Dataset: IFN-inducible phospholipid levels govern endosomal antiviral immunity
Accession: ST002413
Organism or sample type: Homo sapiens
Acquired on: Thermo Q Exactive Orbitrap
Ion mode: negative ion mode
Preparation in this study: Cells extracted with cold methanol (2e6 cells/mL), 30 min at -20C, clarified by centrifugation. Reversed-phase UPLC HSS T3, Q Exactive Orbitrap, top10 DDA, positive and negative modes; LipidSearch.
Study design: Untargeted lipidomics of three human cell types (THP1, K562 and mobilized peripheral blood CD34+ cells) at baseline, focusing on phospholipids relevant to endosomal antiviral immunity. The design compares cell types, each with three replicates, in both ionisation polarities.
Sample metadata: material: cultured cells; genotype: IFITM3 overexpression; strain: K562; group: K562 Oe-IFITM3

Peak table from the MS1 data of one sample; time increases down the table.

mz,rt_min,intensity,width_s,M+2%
235.845,10.19,5.6e3,21,-
192.929,10.19,5.3e3,19,-
296.224,10.19,4.9e3,7,-
774.568,10.19,4.6e3,7,-
810.532,10.20,1.5e4,85,-
293.250,10.20,6.8e3,12,-
561.225,10.22,2.6e4,72,-
332.272,10.22,9.8e3,178,-
236.931,10.22,6.5e3,26,-
160.072,10.22,6.4e3,18,-
478.151,10.22,6.3e3,9,-
465.104,10.22,5.6e3,8,-
213.906,10.22,4.6e3,6,-
183.114,10.22,4.4e3,6,-
481.286,10.24,1.0e4,20,-
580.214,10.24,9.8e3,36,-
203.024,10.24,9.5e3,116,-
271.942,10.24,7.7e3,42,-
183.005,10.24,7.6e3,160,-
586.404,10.24,7.6e3,6,-
238.949,10.24,6.8e3,44,-
492.167,10.24,6.3e3,8,-
208.825,10.24,6.2e3,9,-
201.026,10.24,5.8e3,6,-
818.595,10.26,8.6e3,83,-
197.020,10.26,7.3e3,97,-
206.007,10.26,7.2e3,31,-
344.981,10.26,6.7e3,25,-
387.116,10.26,6.6e3,30,-
200.940,10.26,6.2e3,39,-
397.080,10.28,5.8e3,11,-
196.994,10.33,8.5e3,118,-
239.872,10.33,7.1e3,19,-
178.966,10.33,7.1e3,43,-
436.231,10.35,3.1e4,7,-
381.242,10.35,2.9e4,7,-
461.223,10.35,2.9e4,7,-
465.177,10.35,2.7e4,7,-
447.207,10.35,2.7e4,7,-
427.239,10.35,2.6e4,6,-
316.892,10.35,2.2e4,15,-
544.282,10.35,2.2e4,136,-
384.217,10.35,2.1e4,4,-
462.203,10.35,2.0e4,7,-
617.425,10.35,2.0e4,6,-
527.216,10.35,2.0e4,8,-
799.493,10.35,1.9e4,6,-
463.201,10.35,1.9e4,7,-
441.255,10.35,1.8e4,8,-
685.405,10.35,1.8e4,6,-
432.195,10.35,1.8e4,12,-
501.244,10.35,1.7e4,7,-
515.259,10.35,1.7e4,6,-
673.483,10.35,1.6e4,19,-
421.301,10.35,1.5e4,8,-
575.241,10.35,1.4e4,29,-
808.609,10.35,1.4e4,6,-
409.212,10.35,1.4e4,8,-
528.214,10.35,1.3e4,10,-
513.200,10.35,1.1e4,7,-
575.186,10.35,1.1e4,16,-
683.317,10.35,1.0e4,118,-
701.515,10.35,9.9e3,88,-
402.133,10.35,9.4e3,20,-
265.012,10.35,9.3e3,11,-
639.434,10.35,8.8e3,16,-
451.310,10.35,8.7e3,17,-
461.099,10.35,8.4e3,17,-
242.874,10.35,8.3e3,8,-
232.925,10.35,8.1e3,87,-
161.936,10.35,8.0e3,16,-
551.197,10.37,1.0e4,44,-
449.231,10.37,8.2e3,6,-
446.358,10.37,6.5e3,13,-
211.063,10.37,5.7e3,16,-
745.561,10.39,7.0e3,33,-
537.324,10.42,7.9e3,14,-
173.082,10.42,7.4e3,11,-
154.947,10.44,1.6e4,354,-
545.284,10.44,9.3e3,64,-
439.285,10.46,8.4e3,36,-
238.969,10.46,7.0e3,24,-
167.082,10.46,6.5e3,15,-
239.068,10.46,6.1e3,12,-
562.226,10.49,1.2e4,60,-
437.109,10.49,8.7e3,6,-
154.087,10.49,8.6e3,7,-
209.005,10.49,7.1e3,10,-
342.200,10.49,5.7e3,10,-
507.380,10.51,1.5e4,21,-
638.182,10.51,9.2e3,33,-
176.826,10.51,6.7e3,8,-
383.355,10.53,1.2e4,12,-
272.862,10.53,7.3e3,18,-
813.550,10.53,6.8e3,24,-
560.312,10.53,6.5e3,14,-
213.906,10.53,6.5e3,18,-
806.593,10.56,9.6e3,33,-
811.533,10.56,6.6e3,15,-
239.166,10.56,6.4e3,18,-
774.532,10.56,6.3e3,7,-
271.942,10.56,5.9e3,10,-
288.949,10.58,1.0e4,112,-
1165.991,10.58,8.2e3,56,-
155.071,10.58,8.1e3,50,-
178.966,10.58,7.5e3,18,-
838.562,10.58,6.3e3,30,-
465.104,10.58,6.1e3,10,-
684.610,10.60,1.5e4,31,-
193.927,10.60,1.0e4,110,-
243.910,10.60,6.4e3,24,-
465.326,10.60,5.7e3,11,-
708.654,10.63,2.3e4,32,-
538.320,10.65,8.9e3,18,-
324.156,10.65,8.9e3,77,-
802.564,10.65,8.7e3,54,-
289.947,10.65,8.2e3,19,-
673.398,10.65,8.1e3,8,-
265.012,10.65,7.8e3,22,-
151.040,10.65,6.3e3,17,-
208.940,10.67,1.3e4,102,-
487.133,10.67,6.1e3,19,-
405.306,10.70,1.6e4,262,-
709.658,10.70,1.3e4,28,-
701.597,10.70,8.9e3,59,-
298.248,10.70,7.2e3,26,-
511.185,10.70,6.9e3,11,-
517.371,10.72,3.1e4,7,-
800.554,10.72,1.1e4,18,-
209.005,10.72,8.3e3,37,-
481.286,10.74,1.0e4,57,-
1105.969,10.74,9.0e3,32,-
580.214,10.74,7.7e3,28,-
158.126,10.74,6.4e3,40,-
172.994,10.76,6.2e3,22,-
475.324,10.79,2.5e4,17,-
257.926,10.79,1.2e4,292,-
646.296,10.79,8.7e3,23,-
508.229,10.79,6.6e3,19,-
405.225,10.79,6.6e3,13,-
465.130,10.79,6.6e3,11,-
232.925,10.79,5.6e3,8,-
818.596,10.81,1.2e4,131,-
795.598,10.81,7.3e3,11,-
227.129,10.81,6.2e3,10,-
629.306,10.81,5.9e3,6,-
387.116,10.83,7.3e3,32,-
605.448,10.83,6.8e3,18,-
208.825,10.83,6.3e3,10,-
638.422,10.83,5.8e3,17,-
451.088,10.86,8.8e3,44,-
353.202,10.86,7.6e3,24,-
461.345,10.88,2.5e4,8,-
556.226,10.88,7.4e3,11,-
693.481,10.90,1.3e4,19,-
465.324,10.90,1.3e4,15,-
859.538,10.92,1.3e4,7,-
529.392,10.95,2.4e4,7,-
832.611,10.95,2.0e4,145,-
282.245,10.95,1.3e4,506,-
541.308,10.95,1.1e4,69,-
437.109,10.95,9.3e3,39,-
623.450,10.95,7.3e3,8,-
203.033,10.97,8.6e3,39,-
197.021,10.97,8.5e3,14,-
151.040,10.97,6.9e3,10,-
473.285,10.99,2.1e4,33,-
545.284,10.99,1.2e4,28,-
402.133,10.99,1.1e4,69,-
289.947,10.99,1.0e4,29,-
1205.964,10.99,9.8e3,63,-
167.082,10.99,8.4e3,18,-
238.969,10.99,7.6e3,18,-
180.943,10.99,7.5e3,40,-
560.313,10.99,7.1e3,24,-
209.823,10.99,6.9e3,36,-
465.104,10.99,6.5e3,11,-
524.095,10.99,6.4e3,12,-
211.920,11.02,9.5e3,101,-
422.081,11.02,8.2e3,19,-
219.978,11.02,8.0e3,40,-
492.167,11.02,7.1e3,30,-
379.253,11.02,6.9e3,8,-
255.136,11.02,6.5e3,13,-
728.563,11.04,2.2e4,60,-
527.292,11.04,1.4e4,144,-
1165.992,11.04,8.1e3,8,-
404.106,11.04,7.7e3,51,-
757.409,11.04,7.7e3,11,-
224.872,11.04,6.9e3,25,-
831.663,11.04,6.1e3,10,-
501.376,11.06,1.5e4,8,-
276.993,11.06,1.1e4,114,-
497.302,11.06,1.1e4,6,-
420.325,11.06,9.5e3,42,-
236.871,11.06,8.0e3,10,-
241.923,11.09,6.6e3,24,-
566.104,11.09,6.2e3,13,-
961.674,11.11,7.8e3,8,-
154.087,11.11,7.5e3,13,-
166.087,11.11,7.4e3,17,-
835.622,11.11,7.2e3,15,-
371.157,11.13,1.1e4,28,-
235.980,11.13,7.7e3,43,-
176.826,11.16,9.8e3,31,-
342.200,11.18,9.8e3,49,-
266.152,11.18,9.5e3,53,-
298.248,11.18,8.9e3,25,-
489.192,11.18,8.9e3,47,-
716.526,11.18,8.3e3,8,-
454.107,11.18,8.1e3,25,-
385.141,11.18,8.0e3,14,-
250.146,11.18,7.4e3,26,-
453.306,11.18,7.0e3,11,-
339.328,11.20,1.1e4,32,-
970.532,11.23,1.6e4,6,-
967.557,11.23,1.2e4,6,-
561.307,11.23,1.2e4,88,-
623.449,11.23,8.6e3,7,-
846.663,11.23,8.5e3,40,-
835.539,11.25,2.9e4,10,-
854.600,11.25,1.3e4,26,-
833.614,11.25,1.2e4,103,-
395.132,11.25,1.0e4,24,-
448.139,11.25,8.0e3,21,-
440.153,11.27,8.1e3,19,-
187.010,11.27,7.3e3,8,-
203.033,11.30,7.7e3,8,-
403.197,11.30,7.7e3,25,-
217.040,11.30,6.5e3,8,-
560.313,11.32,9.9e3,13,-
571.338,11.32,9.8e3,61,-
423.423,11.34,2.4e4,15,-
583.300,11.34,1.2e4,86,-
367.360,11.34,9.2e3,32,-
510.351,11.34,9.1e3,18,-
179.071,11.34,9.0e3,72,-
180.943,11.34,7.7e3,19,-
329.271,11.34,6.9e3,21,-
412.353,11.36,1.9e4,18,-
469.268,11.36,1.0e4,31,-
411.386,11.36,9.2e3,7,-
183.005,11.36,7.9e3,35,-
379.282,11.39,1.8e4,85,-
773.538,11.39,1.3e4,8,-
166.087,11.39,1.1e4,21,-
423.163,11.39,1.0e4,29,-
177.860,11.39,9.5e3,44,-
309.154,11.41,2.2e4,270,-
213.906,11.41,9.0e3,29,-
296.224,11.41,8.9e3,11,-
919.605,11.41,8.6e3,17,-
425.183,11.43,1.6e4,177,-
250.146,11.43,1.3e4,14,-
643.322,11.43,1.0e4,11,-
341.208,11.46,2.6e4,271,-
425.112,11.46,2.1e4,92,-
353.217,11.46,1.3e4,263,-
248.081,11.46,9.4e3,26,-
178.859,11.46,9.3e3,14,-
666.361,11.46,9.2e3,36,-
369.302,11.46,8.8e3,24,-
183.011,11.48,2.3e4,278,-
311.189,11.48,9.6e3,78,-
161.936,11.48,9.4e3,65,-
646.296,11.50,1.1e4,50,-
183.139,11.50,7.7e3,7,-
289.947,11.50,7.6e3,14,-
846.664,11.50,7.6e3,8,-
383.318,11.50,7.1e3,25,-
233.931,11.50,6.7e3,10,-
913.585,11.53,1.9e4,7,-
439.127,11.53,1.5e4,125,-
417.183,11.53,8.8e3,43,-
241.923,11.53,6.4e3,7,-
162.019,11.55,8.8e3,19,-
861.702,11.55,8.5e3,46,-
213.866,11.57,9.9e3,147,-
570.341,11.60,3.0e4,99,-
507.380,11.60,2.8e4,19,-
818.632,11.60,2.5e4,100,-
643.418,11.60,2.1e4,25,-
561.398,11.60,1.9e4,10,-
697.387,11.60,1.6e4,177,-
865.594,11.60,1.2e4,33,-
395.132,11.60,8.2e3,18,-
510.350,11.60,7.7e3,10,-
293.181,11.62,2.0e4,264,-
337.186,11.62,1.9e4,211,-
874.712,11.62,1.5e4,135,-
328.185,11.62,1.4e4,171,-
599.332,11.62,1.1e4,25,-
1421.953,11.62,1.1e4,15,-
440.153,11.62,9.7e3,38,-
437.109,11.62,9.5e3,15,-
715.362,11.62,8.1e3,21,-
468.122,11.62,7.4e3,14,-
374.881,11.62,7.3e3,25,-
397.149,11.64,2.1e4,257,-
309.176,11.64,1.9e4,275,-
314.169,11.64,1.5e4,266,-
519.178,11.64,1.1e4,42,-
785.629,11.64,9.8e3,45,-
418.216,11.64,9.5e3,24,-
665.358,11.67,2.0e4,165,-
473.308,11.67,9.5e3,39,-
629.306,11.67,9.3e3,13,-
200.859,11.67,9.2e3,29,-
465.177,11.67,9.1e3,26,-
383.145,11.69,2.1e4,280,-
837.558,11.69,1.7e4,17,-
908.648,11.69,1.5e4,13,-
397.080,11.69,1.1e4,35,-
478.151,11.69,8.0e3,10,-
481.126,11.71,2.1e4,151,-
163.840,11.71,1.8e4,133,-
353.202,11.71,1.1e4,63,-
239.887,11.71,1.0e4,54,-
802.565,11.71,9.0e3,18,-
250.146,11.74,3.1e4,6,-
735.459,11.74,1.9e4,20,-
451.311,11.74,1.7e4,56,-
607.366,11.74,1.6e4,120,-
563.401,11.74,1.1e4,18,-
173.082,11.74,8.1e3,17,-
197.907,11.76,2.4e4,89,-
860.699,11.76,2.1e4,131,-
784.626,11.76,2.0e4,75,-
778.394,11.76,1.2e4,49,-
747.494,11.76,1.1e4,21,-
772.456,11.76,9.0e3,36,-
296.224,11.76,8.4e3,8,-
1447.971,11.78,2.7e4,21,53
189.861,11.78,2.5e4,102,-
164.083,11.78,2.4e4,97,-
656.397,11.78,1.8e4,133,-
508.378,11.78,1.3e4,102,-
154.087,11.78,1.3e4,77,-
151.051,11.78,1.3e4,162,-
269.152,11.78,1.2e4,64,-
625.471,11.78,1.2e4,22,-
553.179,11.78,9.9e3,39,-
210.932,11.78,8.7e3,7,-
176.826,11.78,7.5e3,11,-
419.322,11.81,3.0e4,324,-
466.304,11.81,2.4e4,114,-
411.096,11.81,2.2e4,131,-
482.335,11.81,1.5e4,153,-
631.350,11.81,1.3e4,158,-
249.154,11.81,1.2e4,128,-
199.902,11.81,1.2e4,68,-
169.098,11.81,1.0e4,29,-
703.417,11.81,1.0e4,18,-
439.286,11.81,1.0e4,71,-
332.272,11.81,9.5e3,13,-
892.684,11.81,7.7e3,15,-
451.088,11.81,7.3e3,14,-
874.668,11.83,2.7e4,49,-
369.129,11.83,2.6e4,282,-
559.310,11.83,2.2e4,85,-
584.357,11.83,2.2e4,107,-
483.329,11.83,1.8e4,135,-
588.328,11.83,1.8e4,79,-
743.394,11.83,1.6e4,146,-
264.937,11.83,1.5e4,132,-
783.514,11.83,1.5e4,21,-
268.193,11.83,1.3e4,275,-
805.583,11.83,1.1e4,101,-
651.342,11.83,1.1e4,89,-
161.936,11.83,1.1e4,154,-
171.885,11.85,2.9e4,128,-
873.711,11.85,2.8e4,126,-
642.381,11.85,2.7e4,158,-
498.173,11.85,2.6e4,267,-
191.858,11.85,1.5e4,99,-
616.322,11.85,1.4e4,111,-
675.396,11.85,9.3e3,17,-
820.592,11.85,8.7e3,8,-
511.185,11.85,8.7e3,20,-
881.612,11.85,7.7e3,17,-
207.012,11.88,3.1e4,269,-
830.596,11.88,1.6e4,139,-
798.603,11.88,1.2e4,57,-
571.339,11.88,1.1e4,24,-
453.306,11.88,9.8e3,10,-
243.910,11.88,9.2e3,14,-
385.141,11.88,8.8e3,13,-
403.197,11.88,8.6e3,7,-
203.033,11.88,7.8e3,8,-
183.139,11.88,7.2e3,14,-
453.397,11.90,2.5e4,7,-
165.837,11.90,1.6e4,118,-
535.387,11.90,1.4e4,114,-
835.621,11.90,1.4e4,171,-
719.538,11.90,1.2e4,8,-
151.087,11.90,1.2e4,85,-
371.126,11.90,1.1e4,166,-
674.399,11.90,8.6e3,11,-
230.932,11.90,8.5e3,13,-
211.063,11.90,8.0e3,7,-
